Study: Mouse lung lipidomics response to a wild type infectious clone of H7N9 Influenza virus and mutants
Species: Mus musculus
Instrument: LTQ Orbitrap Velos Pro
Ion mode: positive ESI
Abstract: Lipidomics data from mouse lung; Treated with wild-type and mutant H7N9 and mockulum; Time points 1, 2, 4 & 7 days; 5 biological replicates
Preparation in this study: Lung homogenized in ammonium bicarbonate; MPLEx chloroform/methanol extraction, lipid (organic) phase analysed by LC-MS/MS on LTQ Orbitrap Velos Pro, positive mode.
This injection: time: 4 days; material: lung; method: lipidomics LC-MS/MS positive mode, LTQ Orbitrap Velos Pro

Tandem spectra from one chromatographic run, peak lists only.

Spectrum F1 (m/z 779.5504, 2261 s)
184.095 21
231.085 26
387.350 21
497.441 17
525.364 44
549.653 30
594.703 31
625.588 58
681.632 18
734.706 18
744.838 21
760.775 23
761.679 100
762.579 20

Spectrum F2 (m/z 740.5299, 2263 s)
400.182 14
523.601 100
599.606 51
641.603 19
642.534 23
659.655 28
677.562 38
680.329 27
681.461 54
682.582 18
695.493 44
722.736 66
723.490 29
740.519 64

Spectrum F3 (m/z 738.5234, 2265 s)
301.172 20
309.383 21
458.288 16
565.586 35
566.733 74
567.739 15
584.706 37
597.710 28
602.747 100
647.808 24
657.673 27
675.659 55
680.691 15
720.649 27

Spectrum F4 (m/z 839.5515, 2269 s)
198.911 6
652.653 4
653.600 12
654.628 100
655.656 2
821.645 4
822.582 2

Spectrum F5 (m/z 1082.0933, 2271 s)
481.315 3
573.201 23
601.037 61
619.198 3
765.550 4
941.877 2
1024.784 4
1037.291 3
1043.799 3
1049.786 3
1064.222 25
1065.080 100
1065.717 7
1082.088 8

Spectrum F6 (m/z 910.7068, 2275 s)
283.074 20
285.032 20
430.090 26
628.517 21
648.601 84
649.496 72
650.580 100
652.031 32
725.725 17
765.620 23
850.636 24
874.545 21
892.571 79
910.701 24

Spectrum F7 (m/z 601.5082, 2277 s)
203.164 4
263.291 4
265.243 6
269.238 6
270.291 8
271.311 4
313.296 57
314.300 100
315.274 52
319.288 6
344.376 3
368.436 3
369.399 3
583.549 3

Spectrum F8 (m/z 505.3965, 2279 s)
152.094 11
251.214 21
263.163 16
275.116 12
283.176 22
363.339 13
393.881 21
445.322 19
447.437 27
450.401 11
459.454 14
460.405 91
469.564 15
487.485 100

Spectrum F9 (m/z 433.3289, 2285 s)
85.113 19
99.068 8
127.066 33
141.070 48
148.960 46
275.078 100
289.102 99
293.134 14
307.171 14
320.927 9
322.936 6
415.360 5

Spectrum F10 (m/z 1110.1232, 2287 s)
509.440 40
725.767 42
753.714 37
773.761 55
836.597 41
853.159 36
927.747 43
947.727 39
969.776 34
986.009 48
1047.489 43
1051.757 49
1092.063 100
1092.817 49

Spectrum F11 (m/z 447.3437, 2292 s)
85.087 25
99.084 23
141.061 94
148.944 5
167.004 4
287.730 2
289.062 100
307.147 78

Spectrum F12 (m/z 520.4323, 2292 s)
151.198 12
165.187 11
169.126 12
390.401 13
445.257 14
447.287 21
457.364 41
460.420 13
475.249 100
485.473 12
501.578 19
502.449 99
503.416 60
504.299 11

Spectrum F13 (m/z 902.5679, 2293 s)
286.975 73
455.385 100
456.323 63
469.355 88
470.401 86
599.492 35
623.645 81
642.692 30
717.822 45
810.293 34
817.652 81
844.747 45
884.560 72
885.398 29

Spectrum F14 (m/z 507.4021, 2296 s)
155.188 26
156.181 12
225.033 13
253.126 8
349.271 5
409.450 5
447.472 19
448.442 23
449.436 6
461.511 13
462.377 100
471.489 8
489.512 89
490.389 10

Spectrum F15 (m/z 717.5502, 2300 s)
183.970 100
619.698 4
699.595 24

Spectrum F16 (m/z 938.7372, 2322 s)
473.179 12
621.704 10
650.644 19
653.664 9
714.109 11
782.435 11
793.602 11
851.046 10
875.993 11
879.606 15
880.705 10
907.022 13
920.681 100
921.558 25

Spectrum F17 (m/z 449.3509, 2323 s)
85.101 33
86.083 17
100.088 12
141.073 99
142.094 77
143.079 16
289.178 51
290.185 100
291.157 99
307.246 12
308.177 31
309.184 49
313.270 34
431.473 10

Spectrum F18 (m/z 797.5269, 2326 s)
95.085 4
109.101 3
124.999 6
157.100 3
171.115 3
184.072 100
185.076 10
201.161 3
295.239 3
313.250 16
313.271 13
369.276 13
387.287 3
625.515 3

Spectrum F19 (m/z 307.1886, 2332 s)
99.096 7
141.094 24
148.992 100
167.001 30
289.115 28

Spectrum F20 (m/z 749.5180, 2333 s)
184.028 100
185.094 26
386.412 13
390.279 14
391.336 24
576.614 18
577.593 66
606.763 14
608.726 12
623.596 15
651.344 12
690.704 23
731.539 90
732.584 23

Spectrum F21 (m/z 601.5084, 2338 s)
203.115 3
204.135 4
263.245 8
265.197 9
269.299 6
270.246 6
271.227 4
313.271 51
314.266 100
315.278 56
319.281 9
345.311 6
527.576 3
583.417 8

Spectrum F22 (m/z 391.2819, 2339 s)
71.087 11
113.056 35
148.954 91
166.977 20
251.113 2
260.048 3
261.068 23
279.103 100
373.312 8

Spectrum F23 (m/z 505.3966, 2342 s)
167.156 9
235.165 22
282.244 39
311.266 14
347.095 9
411.505 8
431.337 22
445.469 13
448.296 8
459.300 27
460.363 100
462.274 19
487.481 16
488.251 10

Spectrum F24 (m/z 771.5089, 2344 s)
194.932 19
195.933 2
196.961 3
433.298 3
459.253 5
575.567 3
576.696 4
577.577 15
597.626 7
598.534 10
599.553 100
600.616 7
617.671 3
753.576 6

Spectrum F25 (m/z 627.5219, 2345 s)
145.137 6
157.112 6
171.101 5
201.150 6
269.294 5
313.336 9
314.310 9
339.279 36
340.294 74
341.298 100
369.289 10
370.380 12
371.281 7
609.567 10

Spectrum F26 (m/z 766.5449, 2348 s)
184.070 6
403.388 4
549.553 100
577.688 2
581.733 3
594.388 4
625.593 16
668.615 2
685.718 2
703.730 3
721.873 2
748.707 10
749.672 7

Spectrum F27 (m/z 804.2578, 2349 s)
183.981 11
266.995 9
281.025 47
297.059 15
340.993 16
355.092 41
371.103 59
419.286 11
429.082 54
445.149 43
503.064 100
519.170 19
741.114 64
785.569 14

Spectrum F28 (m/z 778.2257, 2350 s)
184.016 15
281.022 12
355.098 11
371.079 10
373.103 14
431.174 16
447.131 16
503.185 15
504.181 13
505.135 31
606.547 20
742.433 22
743.229 100
760.567 12

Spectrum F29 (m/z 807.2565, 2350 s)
184.022 47
281.128 33
283.103 31
372.125 37
373.138 43
431.210 34
432.216 25
447.129 27
504.237 28
505.213 55
506.201 67
665.588 32
744.276 100
751.470 74

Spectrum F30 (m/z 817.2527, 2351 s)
184.072 100
185.075 8
195.002 8
219.172 10
317.214 6
381.857 5
414.766 7
423.796 6
447.334 11
495.574 6
496.054 6
575.474 7
601.503 14
813.035 6

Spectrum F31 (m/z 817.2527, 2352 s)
183.998 8
575.570 6
599.541 20
600.527 95
601.560 100
602.545 5
631.722 4
632.608 10
633.637 46
645.606 13
646.554 6
759.634 4
799.902 9
800.653 11

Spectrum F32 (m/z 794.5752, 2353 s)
575.616 16
576.613 32
577.542 100
578.291 4
622.553 5

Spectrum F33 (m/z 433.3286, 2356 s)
99.091 14
127.029 45
141.049 58
148.934 37
210.843 3
275.055 100
289.041 94
293.091 22
307.161 21
318.901 4
320.834 24
322.856 19
345.006 4
415.321 9

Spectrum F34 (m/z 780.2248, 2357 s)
183.974 20
357.032 11
373.071 16
431.078 14
447.116 10
505.121 21
506.168 14
507.117 22
607.550 22
608.602 16
744.375 20
745.219 100
761.573 12
762.560 18

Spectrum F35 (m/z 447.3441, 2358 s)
85.093 15
99.108 15
141.067 64
148.999 3
287.777 2
289.078 100
307.133 19

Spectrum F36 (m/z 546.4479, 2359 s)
447.303 100
482.939 3
528.364 11
529.497 13

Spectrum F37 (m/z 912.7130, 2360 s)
286.854 17
649.611 36
652.606 82
682.374 16
727.700 44
740.675 25
769.704 17
792.561 71
793.572 25
825.764 39
838.490 16
852.974 19
894.577 100
895.625 55

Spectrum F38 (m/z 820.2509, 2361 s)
120.966 3
184.072 56
195.001 100
222.012 34
373.102 3
397.962 3
575.495 4
599.501 4
621.486 4
625.520 4
626.507 4
647.493 10
648.501 6
707.482 3

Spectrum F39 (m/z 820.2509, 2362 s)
184.091 4
194.983 8
221.977 14
575.563 8
576.547 7
602.646 14
603.653 9
621.678 6
625.529 8
626.617 5
647.529 100
648.561 59
719.598 11
802.599 3

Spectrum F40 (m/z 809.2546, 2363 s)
183.987 40
283.016 20
431.169 19
432.072 20
448.083 23
505.140 25
506.194 39
507.120 25
508.163 26
623.541 87
624.568 100
746.252 57
790.679 20
791.676 18

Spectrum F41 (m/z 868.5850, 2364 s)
387.310 4
575.524 100
584.242 4
624.607 12
627.637 4
629.623 4
651.619 20
683.625 70
787.589 5
792.635 4
805.740 4
808.492 19
850.590 18
851.778 4

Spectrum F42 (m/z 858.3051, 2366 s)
207.986 7
283.030 15
597.672 8
598.672 5
601.019 5
601.855 7
651.610 8
673.551 100
760.605 5
770.685 9
771.668 27
822.865 5
839.818 6
840.651 12

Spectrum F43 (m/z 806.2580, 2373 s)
280.999 33
355.099 28
357.171 26
371.159 37
372.173 27
373.108 39
430.078 28
431.059 37
447.097 40
503.165 39
504.126 37
505.125 86
521.123 27
743.259 100

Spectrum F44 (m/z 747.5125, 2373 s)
184.121 9
301.208 4
337.350 7
362.363 12
363.363 7
364.307 6
365.345 7
384.321 5
491.484 4
575.573 100
621.662 4
649.663 8
687.508 5
729.651 25

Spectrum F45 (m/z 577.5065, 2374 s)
161.079 17
164.155 18
175.168 17
239.257 52
240.181 49
246.235 18
263.161 63
264.202 80
265.276 40
319.242 41
320.250 100
321.321 56
502.536 18
503.500 40

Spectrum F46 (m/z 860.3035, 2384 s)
600.602 15
653.695 6
673.874 6
674.631 12
675.596 100
676.489 6
688.665 6
761.845 7
772.607 13
773.438 22
799.712 6
801.610 5
841.683 13
842.603 47

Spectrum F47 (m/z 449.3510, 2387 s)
85.061 19
99.132 14
141.061 66
142.070 49
143.068 15
149.015 4
149.972 3
289.033 42
290.153 87
291.098 100
308.177 13
309.109 16
313.275 3
431.460 5

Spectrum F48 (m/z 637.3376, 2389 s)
215.144 4
229.140 7
285.160 7
297.083 13
311.167 4
337.236 3
353.171 23
367.218 11
375.128 40
385.227 3
417.252 3
431.193 100
432.141 8
581.309 30

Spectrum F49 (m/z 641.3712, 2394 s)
194.953 100
341.399 5
433.175 3
456.363 6
516.549 3
565.496 3
577.579 3
578.506 7
583.487 5
595.569 3
606.450 3
622.623 4
623.559 15
624.527 3

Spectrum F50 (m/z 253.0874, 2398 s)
123.071 4
137.118 5
151.180 6
169.056 8
193.035 27
195.005 78
197.143 7
207.253 14
211.087 98
211.927 5
217.254 17
225.177 5
235.136 100
236.242 7

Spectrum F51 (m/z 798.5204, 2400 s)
184.028 38
222.056 11
459.292 28
460.396 34
496.412 15
599.653 33
613.612 44
625.627 11
626.593 47
657.573 11
697.562 11
739.610 21
780.637 100
781.581 13

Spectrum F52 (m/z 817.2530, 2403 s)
184.072 69
185.076 6
193.036 6
195.001 5
198.973 100
216.983 9
235.047 4
325.209 3
447.337 3
461.199 3
513.257 9
515.271 3
535.241 6
537.259 4

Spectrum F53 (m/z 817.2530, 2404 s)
184.057 30
198.954 63
513.409 13
535.308 16
537.288 12
599.663 100
600.593 73
624.624 17
631.597 69
632.638 75
645.674 46
663.649 13
798.691 13
799.718 42

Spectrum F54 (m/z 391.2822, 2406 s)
113.114 33
149.014 99
167.000 20
260.321 3
261.157 19
279.136 100
373.372 8

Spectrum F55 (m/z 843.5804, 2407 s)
599.521 100
600.429 2
625.631 3
626.554 16
658.712 6
825.670 3

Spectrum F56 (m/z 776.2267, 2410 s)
183.997 19
280.990 19
297.018 9
341.024 8
355.115 23
371.097 35
429.163 25
445.124 26
503.147 45
519.119 13
591.719 18
741.145 100
757.611 8
758.578 21

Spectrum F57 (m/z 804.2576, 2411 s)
184.060 26
281.039 47
297.061 20
355.024 35
371.150 49
429.151 57
445.139 48
503.120 100
519.195 27
619.725 43
741.138 58
745.558 16
785.594 19
786.636 28

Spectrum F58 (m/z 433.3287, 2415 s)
127.066 53
141.039 66
148.930 18
209.002 3
275.074 97
289.047 100
293.098 33
307.256 21
318.924 6
320.873 39
322.873 24
388.276 5
415.333 21
416.315 4

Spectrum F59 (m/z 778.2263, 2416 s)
184.034 100
361.279 31
371.167 3
373.139 3
418.299 67
447.193 3
505.129 9
583.733 3
637.593 7
654.642 3
719.599 6
743.145 21
759.580 5
760.614 60

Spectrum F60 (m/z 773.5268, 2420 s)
184.013 67
185.070 16
433.268 28
434.291 55
435.304 29
461.339 18
575.539 11
588.441 12
601.675 70
632.676 13
714.639 47
715.624 15
717.638 13
755.664 100

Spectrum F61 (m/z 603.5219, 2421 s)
163.073 30
263.272 47
264.154 34
265.249 76
266.230 84
267.300 29
319.254 69
320.278 77
321.330 32
529.511 36
543.469 27
545.502 50
547.494 24
585.528 100

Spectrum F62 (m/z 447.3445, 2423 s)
99.106 13
141.052 56
148.968 6
289.112 100
307.182 22

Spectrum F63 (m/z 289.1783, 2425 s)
106.112 34
107.071 8
129.166 23
161.024 8
179.104 14
189.084 9
217.263 7
227.153 14
229.045 20
243.129 12
247.197 23
253.173 16
271.170 100
272.122 17

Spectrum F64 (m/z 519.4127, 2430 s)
195.148 8
281.090 12
415.183 9
431.391 16
445.316 12
456.281 21
459.475 13
461.411 28
473.244 10
474.384 50
501.431 100
502.369 25
503.162 25
510.952 8

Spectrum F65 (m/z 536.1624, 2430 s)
149.044 57
167.054 11
221.083 11
223.062 10
225.041 5
281.050 75
299.060 100
326.964 6
341.016 11
344.974 23
359.026 15
415.034 48
417.855 6
476.868 5

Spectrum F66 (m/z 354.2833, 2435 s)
103.058 100
175.016 79
267.009 3
309.277 4
336.352 10
337.217 39

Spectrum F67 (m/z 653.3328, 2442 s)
353.166 7
369.179 7
383.258 4
391.116 21
401.260 3
417.260 3
447.185 100
597.291 10

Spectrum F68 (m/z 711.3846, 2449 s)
264.280 4
265.331 5
526.465 4
530.597 6
531.581 8
587.572 7
610.394 5
613.693 4
648.528 19
651.650 4
653.471 59
665.591 4
666.486 100
693.560 12

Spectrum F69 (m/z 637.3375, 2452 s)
281.097 3
311.127 5
319.078 2
337.214 5
353.201 6
367.220 13
375.102 40
385.216 4
417.182 4
431.183 100
432.174 3
449.169 4
581.303 10

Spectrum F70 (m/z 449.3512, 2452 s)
85.027 18
99.097 17
100.121 8
141.080 67
142.066 51
143.067 12
148.930 9
149.980 6
289.194 37
290.169 93
291.135 100
308.198 16
309.235 20
431.271 13

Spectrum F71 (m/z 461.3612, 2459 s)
83.096 14
85.100 39
99.130 53
141.055 94
149.057 14
154.198 3
155.115 53
166.979 11
289.101 98
302.240 10
303.170 69
307.182 100
321.216 88
443.358 6

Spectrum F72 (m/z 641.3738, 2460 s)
194.976 100
395.474 5
456.403 8
517.612 6
560.481 4
578.652 12
580.888 4
581.615 5
583.546 7
595.661 7
596.637 7
622.678 6
623.582 23
624.571 11

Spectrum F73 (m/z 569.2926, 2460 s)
401.104 20
457.167 100
513.228 13

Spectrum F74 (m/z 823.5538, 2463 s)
102.090 5
104.106 24
120.965 21
146.981 6
184.072 69
185.075 6
206.055 7
222.012 35
293.223 6
305.978 100
311.234 11
341.303 27
385.270 8
646.461 6

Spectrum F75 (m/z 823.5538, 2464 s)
184.061 8
221.943 10
305.962 40
311.212 8
341.367 17
385.357 25
638.552 28
651.664 11
763.702 11
764.630 13
765.617 9
787.641 19
805.563 100
806.555 13

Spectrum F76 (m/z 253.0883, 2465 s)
151.106 11
169.074 10
176.995 5
192.972 28
195.074 63
207.171 19
210.076 7
210.993 74
217.254 10
217.904 4
225.197 5
235.138 100
235.855 10
243.800 6

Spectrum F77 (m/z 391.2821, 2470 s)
113.045 33
148.954 91
166.958 22
261.006 25
279.091 100
373.390 10

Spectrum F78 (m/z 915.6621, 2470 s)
101.033 5
102.141 6
152.010 7
183.073 6
201.813 5
206.243 6
286.989 100
469.324 24
556.121 6
707.677 6
770.483 13
864.084 6

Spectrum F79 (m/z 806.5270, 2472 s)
183.999 26
341.390 16
533.589 14
589.631 24
607.563 100
621.602 36
625.565 11
687.682 12
705.589 21
719.628 23
724.719 13
743.496 9
787.865 8
788.619 43

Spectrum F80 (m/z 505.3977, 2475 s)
251.177 6
281.094 5
311.255 8
361.363 7
375.286 6
379.333 6
442.417 6
445.381 12
447.466 18
459.355 7
460.394 100
462.416 7
487.512 54
497.485 6

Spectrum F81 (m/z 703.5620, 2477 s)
184.023 100
185.020 29
186.025 13
685.592 19

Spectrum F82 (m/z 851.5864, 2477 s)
102.054 100
141.032 8
184.072 38
214.920 8
243.994 56
279.266 12
284.026 16
437.203 10
463.215 12
552.503 9
750.448 15
793.484 21
819.473 44
830.109 8

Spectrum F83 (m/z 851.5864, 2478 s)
324.286 27
385.285 17
465.329 4
496.285 6
566.287 20
607.550 100
608.370 3
666.613 3
788.424 2
792.475 2
793.591 4
806.543 29
833.626 5

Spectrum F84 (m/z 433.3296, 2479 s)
85.120 36
99.072 17
127.070 59
141.038 66
148.991 20
210.938 5
275.092 100
289.148 97
293.168 33
307.170 25
319.035 7
320.916 35
322.917 27
415.466 14

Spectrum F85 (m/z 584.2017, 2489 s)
237.020 16
238.025 8
239.056 13
313.028 3
373.044 4
534.379 6
535.190 100

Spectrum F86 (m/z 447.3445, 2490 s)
85.117 12
99.069 13
141.073 52
148.929 10
289.086 100
307.177 22

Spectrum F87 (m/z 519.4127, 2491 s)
181.140 9
293.107 9
341.402 9
379.285 19
392.302 18
405.308 8
456.314 8
459.304 16
460.444 13
461.544 16
474.482 51
501.487 100
502.566 29
503.295 29

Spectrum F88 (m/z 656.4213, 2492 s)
118.049 5
443.175 20
499.237 100
555.299 14

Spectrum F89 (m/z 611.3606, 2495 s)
355.068 2
357.066 4
443.174 6
444.178 13
499.237 27
500.240 100
555.299 3
556.302 19

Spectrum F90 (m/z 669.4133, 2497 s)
369.211 7
484.445 14
545.454 9
557.357 9
564.046 10
571.513 11
593.441 8
606.566 10
610.506 11
611.467 31
613.414 100
624.520 20
651.455 18
652.461 16

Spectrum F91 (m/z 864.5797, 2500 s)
258.055 20
480.316 15
601.629 33
607.605 27
679.610 100
723.662 23
724.634 98
763.596 30
777.623 20
801.479 19
805.712 19
806.635 24
846.643 40
847.628 19
